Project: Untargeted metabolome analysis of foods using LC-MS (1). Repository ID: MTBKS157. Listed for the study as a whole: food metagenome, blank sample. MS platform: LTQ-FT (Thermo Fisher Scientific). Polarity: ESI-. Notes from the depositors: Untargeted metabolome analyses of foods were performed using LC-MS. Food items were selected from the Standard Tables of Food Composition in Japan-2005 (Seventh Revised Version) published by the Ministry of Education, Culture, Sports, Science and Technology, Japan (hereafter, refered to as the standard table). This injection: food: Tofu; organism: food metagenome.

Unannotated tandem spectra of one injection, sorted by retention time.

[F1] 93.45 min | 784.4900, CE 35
[293.363] 38
[311.293] 24
[439.266] 11
[452.305] 6
[453.710] 10
[454.359] 100
[508.437] 9
[522.562] 7
[748.470] 23

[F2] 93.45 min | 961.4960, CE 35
[713.148] 4
[925.502] 100

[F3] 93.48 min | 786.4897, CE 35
[279.278] 80
[293.355] 17
[295.332] 8
[311.371] 8
[312.333] 7
[327.330] 23
[454.356] 32
[455.341] 56
[456.307] 100
[506.309] 5
[524.339] 8
[699.690] 13
[749.162] 20
[750.370] 25

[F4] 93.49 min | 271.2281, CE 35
[211.181] 5
[227.251] 20
[235.125] 12
[251.149] 4
[253.285] 100

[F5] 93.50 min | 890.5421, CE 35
[759.468] 10
[830.560] 100
[844.501] 6

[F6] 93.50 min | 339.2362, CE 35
[183.091] 26
[184.021] 7
[321.277] 100
[323.328] 14

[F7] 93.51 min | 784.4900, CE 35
[279.300] 7
[311.308] 26
[439.214] 8
[454.241] 100
[490.427] 4
[508.450] 7
[748.546] 28
[766.122] 5

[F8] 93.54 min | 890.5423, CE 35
[759.477] 6
[830.534] 100

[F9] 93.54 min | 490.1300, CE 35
[454.169] 100
[471.670] 4

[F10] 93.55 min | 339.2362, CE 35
[170.057] 5
[182.963] 38
[295.296] 12
[321.267] 100
[323.393] 14

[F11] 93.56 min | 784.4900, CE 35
[293.339] 35
[311.188] 15
[454.274] 100
[490.261] 4
[697.543] 4
[748.623] 20

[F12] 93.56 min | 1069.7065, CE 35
[442.538] 16
[569.285] 21
[751.219] 100
[757.815] 40
[759.504] 32
[801.580] 63
[873.627] 17
[889.509] 37
[901.720] 23
[957.617] 16
[1000.963] 23
[1009.950] 16
[1033.298] 52

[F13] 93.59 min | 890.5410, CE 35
[759.511] 15
[830.516] 100
[844.442] 5
[854.488] 5

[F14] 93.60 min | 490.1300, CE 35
[454.255] 100

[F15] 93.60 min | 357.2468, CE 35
[285.249] 5
[323.388] 7
[339.320] 100
[341.232] 18

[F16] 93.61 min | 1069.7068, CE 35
[713.154] 19
[738.285] 82
[766.413] 100
[907.520] 67
[1009.388] 38

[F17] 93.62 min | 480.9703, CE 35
[168.914] 33
[218.990] 36
[281.103] 83
[331.123] 100
[406.665] 39
[413.037] 21
[427.229] 18
[434.517] 13
[436.371] 28
[437.227] 20
[445.405] 15
[447.052] 16
[449.689] 13
[463.352] 37

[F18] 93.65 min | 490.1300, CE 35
[454.226] 100
[455.413] 5

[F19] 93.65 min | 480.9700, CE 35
[168.886] 45
[219.005] 12
[280.966] 100
[331.146] 81
[419.678] 16
[423.022] 10
[433.422] 10
[434.514] 13
[436.384] 15
[437.436] 21
[444.661] 20
[462.424] 34
[463.286] 63
[463.971] 19

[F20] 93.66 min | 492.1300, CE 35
[454.170] 43
[455.417] 21
[456.272] 100
[475.130] 7

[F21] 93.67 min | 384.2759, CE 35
[127.972] 36
[255.195] 100
[340.375] 27
[366.235] 71
[367.212] 6

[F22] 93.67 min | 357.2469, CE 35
[229.204] 4
[297.347] 4
[299.303] 4
[313.376] 6
[339.233] 100
[341.249] 20

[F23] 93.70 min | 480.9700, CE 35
[168.933] 53
[218.994] 30
[227.079] 12
[281.087] 100
[316.937] 13
[331.083] 75
[412.232] 14
[421.312] 14
[423.255] 19
[436.226] 20
[437.332] 38
[449.119] 15
[462.552] 45
[463.384] 39

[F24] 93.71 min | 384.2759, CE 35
[127.982] 47
[255.250] 100
[340.265] 27
[366.301] 87

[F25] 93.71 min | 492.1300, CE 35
[447.704] 4
[454.293] 39
[455.283] 21
[456.227] 100
[457.154] 7
[473.362] 8

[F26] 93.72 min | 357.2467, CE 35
[228.922] 4
[271.137] 5
[339.308] 100
[341.308] 16

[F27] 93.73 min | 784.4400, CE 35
[293.300] 22
[311.314] 17
[454.275] 100
[748.486] 17

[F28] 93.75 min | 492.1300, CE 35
[454.216] 36
[455.246] 18
[456.310] 100

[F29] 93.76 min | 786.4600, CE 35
[279.306] 23
[293.233] 10
[294.311] 11
[295.348] 12
[327.273] 15
[454.167] 27
[455.289] 37
[456.328] 100
[699.505] 14
[748.857] 13
[749.655] 5
[750.591] 12

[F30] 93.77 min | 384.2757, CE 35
[128.030] 45
[255.303] 98
[340.407] 39
[366.253] 100
[367.210] 5

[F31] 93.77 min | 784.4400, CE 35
[293.273] 34
[311.315] 14
[453.310] 5
[454.303] 100
[508.265] 4
[748.577] 22

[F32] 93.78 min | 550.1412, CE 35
[201.787] 18
[219.910] 70
[454.323] 100
[477.256] 7
[493.375] 8
[503.354] 6
[504.239] 5
[505.376] 22
[511.218] 6
[511.947] 5
[514.195] 42
[532.018] 8

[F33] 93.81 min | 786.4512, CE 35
[293.273] 14
[295.287] 11
[311.272] 10
[312.248] 7
[327.394] 12
[454.257] 29
[455.233] 42
[456.313] 100
[506.294] 4
[699.478] 11
[748.569] 12
[749.628] 11
[750.707] 10
[767.737] 4

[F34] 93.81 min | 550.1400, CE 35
[201.831] 10
[219.928] 71
[454.290] 100
[463.505] 4
[503.096] 4
[504.258] 4
[511.458] 7
[513.527] 17
[514.337] 24
[531.464] 10
[532.416] 13

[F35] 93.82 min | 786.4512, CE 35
[279.333] 49
[280.176] 13
[294.301] 12
[295.270] 29
[311.263] 8
[327.324] 33
[455.373] 16
[456.199] 100
[457.264] 51
[699.425] 36
[700.512] 9
[748.355] 12
[750.493] 8
[751.544] 12

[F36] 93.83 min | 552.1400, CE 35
[203.953] 19
[219.860] 18
[221.945] 94
[285.941] 19
[455.245] 33
[456.291] 100
[492.505] 29
[507.204] 43
[514.409] 16
[515.432] 48
[516.373] 31
[521.615] 14
[533.395] 27
[534.382] 28

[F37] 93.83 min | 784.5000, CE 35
[293.297] 60
[311.340] 16
[439.257] 4
[454.150] 100
[508.196] 10
[748.567] 10
[766.385] 5

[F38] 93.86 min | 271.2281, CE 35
[208.914] 5
[210.896] 4
[225.195] 30
[227.041] 18
[235.176] 12
[243.068] 5
[251.286] 6
[253.167] 100
[255.053] 19

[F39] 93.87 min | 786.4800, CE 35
[277.321] 8
[279.305] 26
[294.230] 18
[311.358] 14
[312.264] 6
[327.385] 19
[454.349] 17
[455.302] 41
[456.296] 100
[509.531] 9
[699.669] 14
[748.510] 11
[750.436] 23
[768.391] 6

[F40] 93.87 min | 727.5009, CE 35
[277.315] 19
[279.221] 13
[295.218] 49
[311.336] 14
[467.399] 12
[519.746] 17
[523.608] 17
[589.291] 11
[643.633] 18
[659.252] 15
[673.405] 22
[681.156] 100
[691.560] 16
[708.443] 15

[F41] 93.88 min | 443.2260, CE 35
[179.021] 17
[283.281] 15
[339.180] 20
[353.372] 29
[355.233] 17
[375.070] 18
[387.336] 100
[397.172] 17
[399.178] 44
[400.310] 18
[406.653] 42
[407.357] 35
[424.433] 37
[425.460] 49

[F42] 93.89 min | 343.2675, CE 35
[285.263] 5
[299.112] 6
[311.367] 12
[325.327] 100
[327.303] 7

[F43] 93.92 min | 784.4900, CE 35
[293.334] 72
[311.270] 13
[454.271] 100
[508.356] 18
[748.473] 21
[766.685] 4

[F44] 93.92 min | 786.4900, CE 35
[279.329] 16
[293.309] 23
[294.324] 15
[295.336] 19
[311.220] 15
[327.390] 8
[454.260] 19
[455.170] 24
[456.301] 100
[491.156] 6
[699.565] 8
[725.124] 5
[749.332] 6
[750.577] 17

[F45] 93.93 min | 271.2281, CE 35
[99.017] 5
[166.996] 6
[173.176] 6
[199.201] 6
[211.087] 10
[227.136] 26
[235.161] 21
[253.215] 100

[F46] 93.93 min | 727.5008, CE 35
[268.982] 18
[295.198] 82
[403.407] 19
[465.187] 17
[643.232] 71
[655.514] 28
[680.934] 98
[681.592] 100
[682.704] 27
[686.624] 52
[692.279] 32
[699.373] 19
[708.303] 38
[709.420] 52

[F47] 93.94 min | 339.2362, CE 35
[182.959] 31
[197.118] 5
[271.332] 15
[285.159] 4
[295.283] 7
[321.256] 100
[323.300] 23

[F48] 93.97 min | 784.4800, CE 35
[293.352] 91
[311.275] 28
[452.228] 4
[454.236] 100
[490.372] 8
[508.413] 26
[748.547] 17

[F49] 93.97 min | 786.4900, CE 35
[293.237] 27
[294.318] 16
[295.267] 30
[311.230] 18
[312.351] 9
[327.332] 10
[454.253] 14
[455.451] 34
[456.321] 100
[508.494] 15
[509.474] 7
[699.453] 12
[748.547] 9
[750.650] 12

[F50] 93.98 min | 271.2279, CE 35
[168.977] 5
[197.111] 6
[200.798] 5
[209.164] 8
[212.211] 6
[212.922] 9
[215.223] 4
[225.185] 85
[227.188] 53
[235.153] 14
[239.011] 7
[253.233] 100
[255.201] 36
[269.064] 6

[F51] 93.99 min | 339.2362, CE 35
[183.053] 31
[183.960] 5
[271.223] 22
[277.232] 8
[321.339] 100
[323.396] 13

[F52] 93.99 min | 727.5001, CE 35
[256.148] 11
[295.153] 93
[311.313] 24
[411.478] 14
[467.795] 11
[476.260] 15
[526.405] 9
[556.728] 12
[589.632] 38
[647.620] 11
[669.108] 20
[681.439] 100
[708.628] 15
[709.258] 8

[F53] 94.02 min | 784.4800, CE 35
[293.311] 100
[311.379] 34
[454.289] 93
[508.422] 29
[748.644] 15
[766.215] 5

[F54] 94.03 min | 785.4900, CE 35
[293.262] 100
[294.277] 22
[311.255] 31
[312.320] 4
[439.455] 6
[454.161] 64
[455.278] 37
[491.465] 5
[508.375] 20
[749.295] 15
[766.614] 5

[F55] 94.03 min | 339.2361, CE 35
[182.983] 23
[184.048] 5
[271.199] 10
[301.303] 4
[321.236] 100
[323.229] 11

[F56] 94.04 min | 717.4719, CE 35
[306.107] 88
[309.304] 30
[445.398] 44
[450.818] 28
[468.482] 41
[481.481] 34
[494.310] 55
[597.050] 50
[657.231] 49
[671.041] 46
[673.967] 100
[698.940] 41
[699.657] 78
[700.427] 34

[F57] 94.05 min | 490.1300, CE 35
[454.204] 100

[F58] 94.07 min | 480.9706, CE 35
[168.976] 48
[219.080] 22
[230.960] 7
[269.105] 7
[281.110] 100
[331.104] 92
[332.079] 5
[335.258] 4
[409.006] 5
[435.226] 11
[449.309] 9
[462.273] 7
[463.249] 46

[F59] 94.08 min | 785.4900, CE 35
[293.278] 100
[294.271] 24
[311.305] 30
[454.222] 58
[455.223] 22
[490.487] 4
[508.433] 21
[509.246] 8
[749.670] 8

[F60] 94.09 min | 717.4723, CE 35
[366.401] 96
[410.407] 100
[571.221] 37
[611.973] 46
[635.360] 59
[643.182] 50
[657.696] 40
[659.690] 100
[670.950] 40
[671.607] 92
[679.820] 39
[681.520] 92
[685.664] 49
[699.495] 54
